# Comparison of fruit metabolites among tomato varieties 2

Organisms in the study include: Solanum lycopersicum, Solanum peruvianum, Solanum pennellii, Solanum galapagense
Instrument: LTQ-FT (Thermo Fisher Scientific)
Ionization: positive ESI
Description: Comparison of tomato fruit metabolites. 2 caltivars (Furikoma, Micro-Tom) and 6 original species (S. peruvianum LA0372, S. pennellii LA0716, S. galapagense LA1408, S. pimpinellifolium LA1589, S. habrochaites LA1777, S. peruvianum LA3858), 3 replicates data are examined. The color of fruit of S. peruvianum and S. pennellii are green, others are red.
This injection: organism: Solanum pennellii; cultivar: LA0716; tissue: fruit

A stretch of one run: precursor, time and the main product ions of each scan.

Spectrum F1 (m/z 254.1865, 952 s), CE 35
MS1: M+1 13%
msms = [(95.172, 103), (112.151, 398), (218.219, 36), (236.180, 1000)]

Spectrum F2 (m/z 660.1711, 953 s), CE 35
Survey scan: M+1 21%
msms = [(207.102, 83), (207.944, 42), (236.125, 91), (264.098, 1000), (297.072, 41), (322.023, 47), (339.016, 116), (347.054, 57), (365.135, 33), (393.035, 354), (422.958, 33), (427.954, 37), (450.069, 30), (468.017, 218), (513.104, 51), (531.017, 534), (585.168, 569), (642.204, 97), (643.161, 40)]

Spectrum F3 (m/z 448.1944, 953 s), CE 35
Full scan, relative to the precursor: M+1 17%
msms = [(259.150, 1000), (277.262, 72), (284.137, 544), (301.178, 704), (302.123, 59), (319.225, 294), (388.203, 75), (402.329, 55), (406.237, 507), (413.137, 38), (430.206, 529), (431.302, 161)]

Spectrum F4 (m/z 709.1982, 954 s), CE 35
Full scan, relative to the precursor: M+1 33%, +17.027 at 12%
msms = [(253.319, 37), (307.125, 46), (325.167, 37), (354.336, 38), (355.151, 33), (447.129, 82), (448.216, 42), (465.712, 33), (477.137, 46), (482.561, 33), (493.659, 45), (500.410, 32), (506.277, 40), (516.932, 207), (547.448, 54), (562.246, 41), (576.511, 37), (577.969, 40), (584.517, 37), (594.490, 33), (604.226, 76), (606.689, 58), (619.293, 36), (634.214, 134), (635.202, 78), (637.455, 89), (662.425, 51), (663.430, 90), (664.493, 33), (665.191, 34), (672.824, 126), (689.262, 51), (690.495, 740), (691.262, 1000), (692.239, 66), (699.771, 113)]

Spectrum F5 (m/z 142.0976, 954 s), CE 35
msms = [(98.117, 1000), (101.023, 37), (114.084, 221), (124.129, 250), (129.994, 122)]

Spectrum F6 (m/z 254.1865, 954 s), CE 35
msms = [(95.119, 102), (112.141, 428), (218.225, 38), (236.247, 1000)]

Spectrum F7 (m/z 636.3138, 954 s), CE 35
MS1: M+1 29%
msms = [(222.237, 128), (384.180, 84), (474.288, 1000), (619.261, 33)]

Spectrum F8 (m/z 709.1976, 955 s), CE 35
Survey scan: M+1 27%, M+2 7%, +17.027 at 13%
msms = [(296.740, 32), (318.759, 34), (325.313, 36), (355.091, 89), (414.219, 30), (446.975, 106), (458.353, 36), (462.330, 30), (467.330, 49), (499.275, 50), (505.822, 38), (516.504, 39), (529.520, 40), (547.206, 31), (595.583, 38), (611.248, 43), (613.393, 34), (616.259, 40), (619.319, 54), (620.173, 77), (627.945, 65), (634.333, 103), (635.126, 112), (636.489, 53), (637.213, 66), (638.346, 35), (644.924, 35), (651.846, 30), (665.115, 42), (667.932, 79), (672.581, 31), (673.466, 95), (684.067, 57), (690.649, 1000), (691.445, 551), (692.251, 91)]

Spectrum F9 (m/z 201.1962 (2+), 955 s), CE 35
msms = [(183.702, 38), (192.273, 1000)]

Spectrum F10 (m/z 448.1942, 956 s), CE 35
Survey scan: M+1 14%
msms = [(259.155, 1000), (277.101, 94), (284.134, 489), (301.164, 725), (302.173, 88), (319.149, 313), (388.238, 92), (402.216, 42), (406.140, 486), (413.276, 46), (430.155, 500), (431.111, 131)]

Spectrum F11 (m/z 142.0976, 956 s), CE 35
msms = [(97.925, 1000), (113.989, 208), (124.007, 632)]

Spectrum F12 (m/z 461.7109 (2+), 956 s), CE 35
msms = [(157.096, 66), (175.140, 44), (203.117, 232), (226.270, 62), (262.145, 121), (350.122, 71), (359.168, 1000), (360.194, 39), (360.892, 175), (443.542, 43), (447.186, 64), (452.769, 215), (518.101, 37), (536.205, 88), (546.185, 187), (564.049, 662), (565.091, 96), (573.185, 290), (720.273, 646), (721.364, 87)]

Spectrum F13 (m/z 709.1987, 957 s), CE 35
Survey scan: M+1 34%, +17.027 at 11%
msms = [(238.036, 35), (272.878, 34), (296.360, 33), (337.116, 102), (342.270, 37), (343.107, 38), (354.678, 58), (355.420, 59), (446.928, 112), (480.939, 30), (488.669, 40), (499.348, 100), (509.055, 38), (517.044, 118), (534.778, 31), (547.111, 32), (576.421, 32), (593.631, 57), (598.754, 52), (613.166, 77), (626.648, 43), (634.432, 85), (635.342, 31), (637.253, 30), (638.266, 41), (650.768, 87), (662.105, 136), (663.484, 65), (665.022, 80), (673.225, 44), (676.606, 66), (682.154, 40), (690.405, 390), (691.377, 1000), (692.586, 87), (699.856, 49)]

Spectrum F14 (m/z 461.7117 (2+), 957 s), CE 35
msms = [(157.151, 52), (175.107, 42), (203.138, 229), (226.229, 81), (262.165, 119), (350.108, 70), (359.168, 1000), (360.668, 219), (447.171, 82), (452.651, 141), (536.125, 47), (546.138, 192), (564.141, 680), (565.157, 78), (573.179, 317), (643.261, 46), (661.284, 44), (720.293, 564), (721.254, 65), (789.164, 32)]

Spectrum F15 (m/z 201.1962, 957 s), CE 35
msms = [(142.875, 406), (149.027, 270), (153.103, 198), (155.015, 1000), (160.012, 740), (166.028, 201), (173.163, 957), (178.022, 932), (191.018, 522), (195.954, 72)]

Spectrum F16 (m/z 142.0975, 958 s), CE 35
msms = [(60.056, 166), (83.099, 62), (85.044, 61), (98.097, 954), (124.070, 1000), (125.074, 189)]

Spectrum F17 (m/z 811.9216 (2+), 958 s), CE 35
msms = [(308.242, 34), (665.661, 35), (666.675, 126), (667.501, 37), (680.162, 253), (680.961, 492), (723.158, 179), (723.885, 44), (728.495, 85), (736.731, 433), (737.457, 1000), (738.483, 33), (788.950, 336), (793.771, 75), (794.504, 120), (802.380, 46), (995.355, 37), (996.533, 34), (1065.698, 32), (1066.494, 61), (1067.408, 48), (1164.520, 66), (1165.545, 149), (1166.526, 155), (1167.495, 39), (1221.645, 36), (1222.740, 56), (1223.694, 77)]

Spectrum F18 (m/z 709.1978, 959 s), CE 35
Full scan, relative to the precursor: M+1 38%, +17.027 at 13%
msms = [(354.912, 115), (398.305, 53), (447.121, 76), (499.110, 170), (503.397, 38), (506.106, 32), (523.214, 43), (534.316, 46), (544.186, 42), (559.069, 49), (576.309, 38), (579.946, 31), (613.198, 36), (619.296, 53), (621.260, 61), (628.481, 48), (634.537, 54), (635.552, 36), (637.144, 37), (643.152, 42), (645.093, 31), (654.846, 35), (662.431, 118), (663.464, 76), (672.461, 43), (681.347, 40), (690.553, 382), (691.256, 1000), (692.127, 48), (699.713, 44)]

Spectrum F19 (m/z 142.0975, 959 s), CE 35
msms = [(60.064, 218), (83.108, 66), (85.870, 40), (96.109, 115), (97.971, 1000), (99.045, 66), (100.996, 45), (114.097, 347), (124.141, 600), (125.163, 253)]

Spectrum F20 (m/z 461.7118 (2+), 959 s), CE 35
msms = [(157.039, 46), (175.191, 42), (203.081, 256), (226.212, 96), (262.234, 93), (263.030, 33), (350.177, 89), (359.198, 1000), (360.694, 272), (413.236, 31), (443.143, 39), (444.036, 63), (447.226, 82), (452.785, 235), (536.246, 81), (546.126, 222), (564.139, 725), (565.242, 100), (573.328, 358), (574.306, 34), (661.259, 47), (720.263, 701), (721.370, 53)]

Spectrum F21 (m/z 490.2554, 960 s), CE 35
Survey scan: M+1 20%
msms = [(222.113, 331), (234.102, 38), (238.192, 52), (239.157, 92), (293.274, 358), (310.236, 1000), (472.217, 425), (473.285, 49)]

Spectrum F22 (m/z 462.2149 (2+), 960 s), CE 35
msms = [(157.134, 89), (175.156, 76), (203.091, 240), (226.126, 80), (262.169, 146), (263.082, 38), (350.181, 74), (359.259, 1000), (360.422, 260), (361.255, 58), (443.860, 38), (447.185, 104), (452.930, 314), (536.155, 73), (546.148, 159), (547.136, 40), (564.117, 747), (565.185, 160), (573.221, 293), (574.382, 67), (661.255, 38), (720.345, 639), (721.398, 193)]

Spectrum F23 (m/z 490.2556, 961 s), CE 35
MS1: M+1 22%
msms = [(222.088, 332), (234.199, 43), (238.118, 48), (239.222, 76), (293.200, 368), (310.245, 1000), (472.286, 423), (473.213, 32)]

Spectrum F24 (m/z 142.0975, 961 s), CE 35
msms = [(82.072, 45), (84.092, 117), (97.002, 242), (98.049, 987), (101.050, 38), (110.097, 33), (114.125, 217), (124.150, 1000), (125.057, 279)]

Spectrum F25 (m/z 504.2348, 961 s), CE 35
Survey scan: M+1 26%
msms = [(165.154, 67), (222.145, 1000), (460.394, 48), (486.347, 67), (487.266, 385)]

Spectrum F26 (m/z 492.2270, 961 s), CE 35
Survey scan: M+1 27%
msms = [(209.143, 1000), (222.124, 32), (223.192, 33), (294.287, 34), (310.230, 59), (311.230, 106), (312.318, 83), (330.122, 638), (370.846, 40), (474.231, 122)]

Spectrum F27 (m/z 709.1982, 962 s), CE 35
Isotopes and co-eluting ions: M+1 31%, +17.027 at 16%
msms = [(319.119, 33), (325.289, 30), (337.128, 159), (354.958, 134), (469.942, 30), (499.038, 542), (516.060, 66), (516.794, 207), (528.480, 34), (534.714, 53), (547.153, 37), (555.624, 90), (579.827, 36), (611.607, 53), (634.442, 65), (635.407, 45), (637.246, 91), (637.920, 95), (662.430, 126), (663.805, 69), (673.448, 35), (690.186, 116), (690.797, 88), (691.405, 1000), (692.327, 37), (700.840, 55)]

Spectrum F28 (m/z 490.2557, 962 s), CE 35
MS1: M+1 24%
msms = [(222.250, 302), (234.258, 40), (238.121, 62), (239.197, 85), (293.309, 352), (310.271, 1000), (472.278, 420), (473.405, 31)]

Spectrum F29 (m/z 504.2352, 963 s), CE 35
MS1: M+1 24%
msms = [(165.142, 72), (222.151, 1000), (460.290, 38), (486.375, 68), (487.232, 396)]

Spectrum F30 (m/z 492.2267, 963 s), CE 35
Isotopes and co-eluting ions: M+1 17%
msms = [(173.141, 93), (209.092, 1000), (222.097, 39), (223.132, 37), (293.194, 39), (294.171, 31), (295.243, 33), (310.220, 75), (311.294, 135), (312.379, 83), (330.079, 603), (473.004, 43), (474.238, 103)]

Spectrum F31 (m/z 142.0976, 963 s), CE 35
msms = [(81.009, 54), (96.066, 111), (96.979, 243), (98.056, 1000), (100.045, 359), (106.928, 54), (114.144, 178), (124.161, 592), (132.950, 58)]

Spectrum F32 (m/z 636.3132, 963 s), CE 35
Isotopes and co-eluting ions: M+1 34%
msms = [(222.180, 68), (384.173, 39), (474.255, 1000)]

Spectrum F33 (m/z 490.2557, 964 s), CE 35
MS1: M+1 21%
msms = [(222.140, 263), (234.099, 34), (238.166, 50), (239.181, 79), (293.223, 310), (310.240, 1000), (472.269, 403)]

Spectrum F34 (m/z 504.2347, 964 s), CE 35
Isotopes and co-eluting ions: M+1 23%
msms = [(165.094, 78), (222.205, 1000), (460.347, 43), (486.371, 60), (487.237, 384)]

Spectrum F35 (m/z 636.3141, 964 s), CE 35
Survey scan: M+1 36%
msms = [(222.125, 71), (474.268, 1000)]

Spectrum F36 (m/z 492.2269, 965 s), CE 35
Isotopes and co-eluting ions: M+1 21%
msms = [(191.177, 357), (209.080, 1000), (310.293, 75), (311.229, 102), (312.323, 85), (330.113, 495), (370.779, 36), (474.226, 80)]

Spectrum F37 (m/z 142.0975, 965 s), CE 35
msms = [(96.098, 37), (96.981, 218), (97.990, 1000), (114.050, 201), (124.073, 383), (133.118, 146)]

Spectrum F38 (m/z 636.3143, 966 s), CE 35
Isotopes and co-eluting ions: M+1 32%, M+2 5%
msms = [(222.160, 72), (474.295, 1000)]

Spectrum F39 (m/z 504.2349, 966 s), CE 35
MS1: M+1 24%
msms = [(165.150, 66), (222.128, 1000), (460.342, 43), (486.259, 55), (487.292, 393)]

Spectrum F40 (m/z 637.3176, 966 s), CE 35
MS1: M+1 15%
msms = [(222.177, 56), (223.211, 32), (474.249, 269), (475.232, 1000)]
